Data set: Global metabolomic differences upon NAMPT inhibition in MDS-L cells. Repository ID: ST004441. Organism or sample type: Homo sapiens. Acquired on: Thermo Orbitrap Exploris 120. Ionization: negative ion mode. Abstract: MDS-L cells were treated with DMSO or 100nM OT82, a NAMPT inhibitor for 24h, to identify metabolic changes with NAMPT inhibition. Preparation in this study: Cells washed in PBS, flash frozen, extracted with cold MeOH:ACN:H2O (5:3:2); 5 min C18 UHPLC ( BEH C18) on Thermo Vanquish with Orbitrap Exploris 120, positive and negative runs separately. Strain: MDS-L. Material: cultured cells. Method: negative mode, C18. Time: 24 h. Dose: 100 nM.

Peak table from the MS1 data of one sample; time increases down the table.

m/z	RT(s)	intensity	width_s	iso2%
241.108	225	1.5e5	3	-
140.986	225	1.5e5	4	-
255.088	225	1.5e5	2	-
231.124	225	1.3e5	2	-
443.242	225	1.2e5	1	-
133.051	225	1.2e5	1	-
301.129	225	1.2e5	2	-
345.028	225	1.1e5	3	-
171.066	225	1.1e5	2	-
271.082	225	1.1e5	2	-
289.129	225	1.0e5	2	-
433.336	225	1.0e5	1	-
185.046	225	9.9e4	2	-
257.139	225	9.0e4	5	-
275.114	225	8.4e4	3	-
99.045	225	7.9e4	4	-
272.971	225	7.5e4	5	-
143.035	225	7.2e4	4	-
257.067	225	7.0e4	2	-
359.171	225	7.0e4	3	-
314.805	225	7.0e4	4	-
146.046	225	6.8e4	2	-
205.072	225	6.7e4	2	-
139.038	225	6.6e4	2	-
213.113	225	6.6e4	3	-
303.145	225	6.5e4	3	-
145.087	225	6.5e4	3	-
245.971	225	6.4e4	1	-
245.139	225	6.3e4	5	-
766.539	225	6.1e4	3	-
299.114	225	5.8e4	6	-
156.001	225	5.5e4	2	-
302.981	225	5.4e4	3	-
316.997	225	5.0e4	2	-
275.077	225	4.5e4	2	-
129.056	226	3.5e5	5	-
835.534	226	2.6e5	2	-
227.961	226	2.2e5	1	-
187.061	226	2.1e5	4	-
210.038	226	2.0e5	1	-
213.077	226	1.8e5	3	-
267.953	226	1.7e5	1	-
185.043	226	1.7e5	3	-
121.030	226	1.7e5	5	-
79.030	226	1.7e5	2	-
403.325	226	1.7e5	2	-
885.550	226	1.6e5	2	-
229.072	226	1.6e5	3	-
861.549	226	1.6e5	2	-
261.098	226	1.5e5	2	-
862.553	226	1.4e5	2	-
229.108	226	1.4e5	3	-
372.294	226	1.4e5	2	-
271.119	226	1.3e5	3	-
516.391	226	1.3e5	2	-
259.082	226	1.3e5	3	-
788.545	226	1.2e5	3	-
217.108	226	1.2e5	3	-
701.594	226	1.2e5	5	-
838.560	226	1.1e5	3	-
760.513	226	1.0e5	3	48
170.046	226	9.6e4	2	-
170.007	226	9.6e4	2	-
116.035	226	9.5e4	2	-
303.109	226	8.9e4	3	-
245.067	226	8.8e4	3	-
132.030	226	8.4e4	2	-
383.317	226	8.2e4	2	-
233.103	226	8.1e4	1	-
876.506	226	8.1e4	5	-
345.155	226	8.1e4	4	-
232.925	226	8.1e4	2	-
242.958	226	8.0e4	1	-
281.249	226	7.9e4	4	-
219.087	226	7.6e4	4	-
285.098	226	7.1e4	2	-
850.490	226	6.9e4	4	-
913.581	226	6.9e4	2	-
751.548	226	6.8e4	2	-
259.155	226	6.3e4	2	-
762.528	226	5.9e4	2	-
357.192	226	5.8e4	4	-
85.004	226	5.7e4	3	-
277.129	226	5.7e4	3	-
177.056	226	5.5e4	2	-
285.126	226	5.5e4	1	-
261.134	226	5.3e4	5	-
883.534	226	5.3e4	4	-
197.082	226	5.0e4	5	-
361.150	226	4.9e4	2	-
130.051	226	4.8e4	2	-
429.213	226	4.4e4	3	-
443.142	226	4.4e4	2	-
313.166	226	3.9e4	5	-
211.060	226	3.8e4	3	-
115.040	226	2.5e5	5	-
341.109	226	1.6e5	2	-
161.936	226	1.5e5	2	-
459.045	226	1.1e5	1	-
243.124	226	1.1e5	4	-
577.432	226	9.7e4	1	-
401.130	226	8.5e4	2	-
199.098	226	8.2e4	4	-
260.971	226	8.2e4	1	-
377.086	226	7.7e4	2	-
331.140	226	7.6e4	5	-
352.207	226	6.6e4	2	-
306.196	226	6.0e4	5	-
810.529	226	5.8e4	2	-
403.289	226	5.5e4	4	-
768.532	226	5.2e4	1	-
687.578	226	4.9e4	2	-
211.098	226	4.7e4	3	-
389.182	226	4.6e4	3	-
93.001	226	4.3e4	4	-
764.523	226	4.2e4	4	-
167.837	226	2.3e5	1	-
377.290	226	2.1e5	2	-
137.036	226	1.8e5	4	-
169.834	226	1.7e5	2	-
131.071	226	9.8e4	4	-
171.832	226	7.7e4	1	-
317.124	226	7.1e4	5	-
746.513	226	6.7e4	2	-
387.115	226	5.7e4	2	-
142.925	226	5.6e4	1	-
854.591	226	5.3e4	3	-
806.583	226	4.0e4	2	-
500.278	226	3.8e5	3	-
716.524	226	1.7e5	3	-
720.497	226	1.3e5	3	-
287.150	226	5.1e4	6	-
275.150	226	5.1e4	2	-
157.872	226	4.5e4	2	-
173.082	227	3.8e5	3	-
750.545	227	1.0e5	3	-
208.935	227	7.3e4	2	-
776.543	227	7.2e4	3	-
167.033	227	6.7e4	1	-
834.528	227	5.8e4	4	-
738.508	227	5.7e4	3	-
814.560	227	4.3e4	1	-
373.187	227	3.9e4	6	-
582.378	227	3.1e4	2	-
187.098	227	4.1e5	2	-
790.561	227	1.9e5	3	-
816.576	227	1.4e5	3	-
155.874	227	1.4e5	4	-
868.607	227	1.0e5	3	-
844.607	227	9.8e4	2	-
764.545	227	7.3e4	3	-
842.592	227	5.5e4	2	-
494.258	227	5.3e4	1	-
210.931	227	5.1e4	2	-
871.691	227	5.1e4	2	-
801.577	227	3.9e4	2	-
804.576	227	2.5e5	4	-
172.958	227	2.1e5	13	-
778.561	227	2.0e5	3	-
478.390	227	1.9e5	2	-
426.315	227	1.3e5	2	29
75.009	227	1.3e5	5	-
464.375	227	1.2e5	2	-
412.299	227	9.5e4	2	-
472.339	227	8.5e4	2	-
802.560	227	7.1e4	3	-
508.274	227	6.5e4	1	-
761.582	227	5.9e4	3	-
830.592	227	5.3e4	2	-
840.577	227	4.2e4	3	-
866.591	227	3.4e4	1	-
802.598	227	3.2e4	2	-
826.597	227	3.1e4	1	-
433.344	228	3.5e5	2	-
146.966	228	3.1e5	2	-
174.002	228	2.3e5	1	-
188.018	228	1.9e5	1	-
171.028	228	1.7e5	2	-
419.328	228	1.5e5	2	-
201.113	228	1.3e5	2	-
164.929	228	1.2e5	2	-
347.003	228	1.2e5	2	-
287.994	228	1.2e5	1	-
113.024	228	7.9e4	31	-
230.028	228	7.8e4	1	-
157.012	228	7.6e4	1	-
146.908	228	7.5e4	3	-
129.976	228	6.4e4	3	-
158.910	228	5.7e4	1	-
217.960	228	5.4e4	1	-
159.103	228	5.3e4	2	-
194.989	228	5.1e4	2	-
122.951	228	5.0e4	2	-
171.947	228	4.1e4	1	-
273.979	228	4.1e4	1	-
161.082	228	3.1e4	2	-
180.957	228	3.3e5	2	-
156.991	228	2.4e5	2	-
223.020	228	2.2e5	2	-
156.912	228	1.9e5	2	-
291.007	228	1.6e5	1	-
182.955	228	1.6e5	2	-
98.907	228	1.5e5	1	-
305.023	228	1.4e5	1	-
209.004	228	1.3e5	2	-
136.967	228	1.2e5	2	-
157.087	228	1.1e5	5	-
358.995	228	1.1e5	1	-
173.118	228	1.0e5	2	-
229.144	228	9.4e4	4	-
220.960	228	9.1e4	1	-
177.968	228	8.6e4	1	-
315.181	228	8.3e4	1	-
138.860	228	8.2e4	2	-
251.838	228	7.6e4	1	-
215.129	228	7.0e4	4	-
112.923	228	6.6e4	1	-
373.010	228	6.5e4	1	-
142.975	228	6.2e4	3	-
344.979	228	6.2e4	3	-
179.056	228	5.6e4	6	-
100.905	228	5.3e4	1	-
122.025	228	5.3e4	4	-
482.254	228	4.7e4	3	-
348.998	228	4.6e4	1	-
138.965	228	4.6e4	1	-
271.940	228	4.2e4	1	-
117.021	228	3.3e4	2	-
216.830	228	3.6e5	1	-
149.945	228	3.5e5	2	-
125.899	228	3.4e5	3	-
269.889	228	3.4e5	1	-
227.794	228	2.9e5	1	-
187.839	228	2.9e5	1	-
271.888	228	2.8e5	1	-
103.957	228	2.7e5	2	-
265.148	228	2.2e5	1	-
272.883	228	2.2e5	1	-
189.838	228	2.1e5	1	-
89.941	228	2.1e5	2	-
336.776	228	2.0e5	1	-
312.731	228	1.8e5	1	-
185.118	228	1.7e5	1	-
149.061	228	1.5e5	1	-
314.729	228	1.2e5	1	-
119.035	228	1.1e5	11	-
240.876	228	1.1e5	1	-
211.884	228	1.0e5	1	-
334.778	228	9.7e4	1	-
338.773	228	9.0e4	1	-
227.129	228	8.8e4	2	-
187.134	228	8.2e4	2	-
201.855	228	7.3e4	1	-
180.872	228	7.2e4	1	-
233.827	228	6.0e4	1	-
526.294	228	5.6e4	2	-
225.113	228	4.9e4	3	-
148.907	228	3.9e4	2	-
88.040	228	3.8e4	4	-
183.103	228	3.6e4	2	-
242.176	228	3.1e5	1	-
311.169	228	2.7e5	1	-
277.874	228	2.6e5	1	-
118.927	228	2.2e5	17	-
162.931	228	2.1e5	1	-
515.681	228	1.6e5	1	-
243.160	228	1.2e5	1	-
105.955	228	1.1e5	2	-
91.939	228	1.1e5	2	-
254.872	228	7.0e4	1	-
429.333	228	7.0e4	2	-
178.874	228	6.6e4	1	-
309.174	228	5.8e4	2	-
501.665	228	4.7e4	1	-
306.077	228	4.3e4	3	-
211.134	228	3.8e4	3	-
142.980	228	3.7e4	1	-
207.051	228	3.3e4	2	-
299.186	228	3.2e4	1	-
98.972	229	4.0e5	2	-
127.897	229	2.6e5	2	-
203.869	229	2.1e5	2	-
238.913	229	2.0e5	1	-
122.970	229	1.5e5	1	-
205.867	229	1.4e5	2	-
174.954	229	1.4e5	2	-
278.871	229	1.2e5	1	-
240.908	229	1.1e5	1	-
178.945	229	1.1e5	2	-
285.207	229	9.1e4	1	-
199.134	229	7.2e4	2	-
161.914	229	7.1e4	1	-
215.165	229	6.3e4	2	-
252.874	229	6.3e4	1	-
271.191	229	5.5e4	2	-
101.061	229	5.4e4	3	-
241.145	229	5.2e4	2	-
237.916	229	4.6e4	1	-
207.865	229	4.0e4	1	-
353.200	229	3.9e4	1	-
245.067	229	3.2e4	5	-
213.150	229	3.1e5	1	-
176.949	229	2.5e5	2	-
325.184	229	1.5e5	2	-
156.997	229	1.0e5	2	-
227.165	229	9.5e4	1	-
236.916	229	9.4e4	2	-
165.019	229	8.6e4	12	-
154.947	229	6.6e4	10	-
219.864	229	6.0e4	2	-
163.941	229	5.9e4	2	-
290.903	229	5.6e4	1	-
129.092	229	4.6e4	2	-
299.223	229	4.6e4	1	-
283.192	229	4.0e4	1	-
158.993	229	3.5e4	2	-
96.976	229	1.8e5	2	-
313.238	229	8.9e4	2	-
243.196	229	7.1e4	1	-
143.108	229	7.0e4	4	-
311.223	229	4.0e4	2	-
93.001	229	3.5e4	8	-
317.124	229	3.2e4	4	-
164.889	229	3.2e4	1	-
164.072	229	3.0e4	2	-
156.001	229	3.0e4	16	-
116.934	229	3.0e5	4	-
157.123	229	2.6e5	2	-
133.014	229	1.1e5	17	-
327.254	229	8.8e4	1	-
241.181	229	8.0e4	1	-
346.056	229	5.4e4	4	-
202.987	229	5.4e4	3	-
202.903	229	4.8e4	3	-
198.905	229	3.6e4	3	-
205.072	229	3.4e4	5	-
132.929	230	2.9e5	4	-
217.003	230	1.8e5	2	-
164.896	230	1.4e5	5	-
146.926	230	7.9e4	3	-
339.200	230	4.4e4	2	-
148.924	230	4.1e4	3	-
882.670	230	4.1e4	2	-
355.285	230	2.9e4	1	-
156.895	230	1.9e5	5	-
161.894	230	1.4e5	5	-
255.197	230	1.2e5	1	-
204.904	230	6.0e4	4	-
426.022	230	3.5e4	4	-
143.035	230	3.2e4	21	-
162.893	230	3.7e5	5	-
171.139	230	2.9e5	1	-
160.893	230	2.6e5	5	-
240.871	230	2.4e5	6	-
237.871	230	1.7e5	7	-
238.870	230	1.6e5	6	-
234.872	230	1.3e5	7	-
338.795	230	1.1e5	16	-
239.871	230	9.2e4	5	-
242.873	230	8.6e4	7	-
585.365	230	4.8e4	1	-
452.338	230	4.0e4	4	-
159.894	231	2.3e5	6	-
340.796	231	1.5e5	7	41
271.228	231	1.1e5	3	-
337.796	231	1.1e5	11	-
236.870	231	1.0e5	6	-
88.988	231	8.7e4	14	-
369.301	231	6.0e4	1	-
334.797	231	8.8e4	14	-
383.317	231	5.3e4	1	-
253.217	231	3.0e4	11	-
269.212	231	1.7e5	3	-
185.155	231	9.6e4	1	-
336.796	231	6.7e4	7	-
143.916	232	3.5e4	5	-
227.202	232	6.8e4	10	-
137.892	232	5.1e4	14	-
838.388	232	3.8e4	3	-
244.095	232	3.7e4	2	-
178.973	232	1.9e5	14	-
260.976	232	8.2e4	14	-
364.961	232	6.4e4	5	-
164.957	232	4.1e4	16	-
401.302	232	3.7e4	6	-
199.170	233	1.2e5	2	-
132.900	233	7.3e4	14	-
339.796	233	6.3e4	7	-
339.003	233	5.6e4	12	-
299.259	233	3.5e4	5	-
174.947	233	1.6e5	20	-
282.958	233	1.2e5	13	-
316.854	233	8.7e4	17	-
298.932	233	7.2e4	16	-
380.935	233	3.0e4	7	-
118.952	233	3.3e4	11	-
136.892	234	4.3e5	18	-
78.959	234	3.4e5	8	-
297.244	234	7.0e4	7	-
198.918	234	6.2e4	17	-
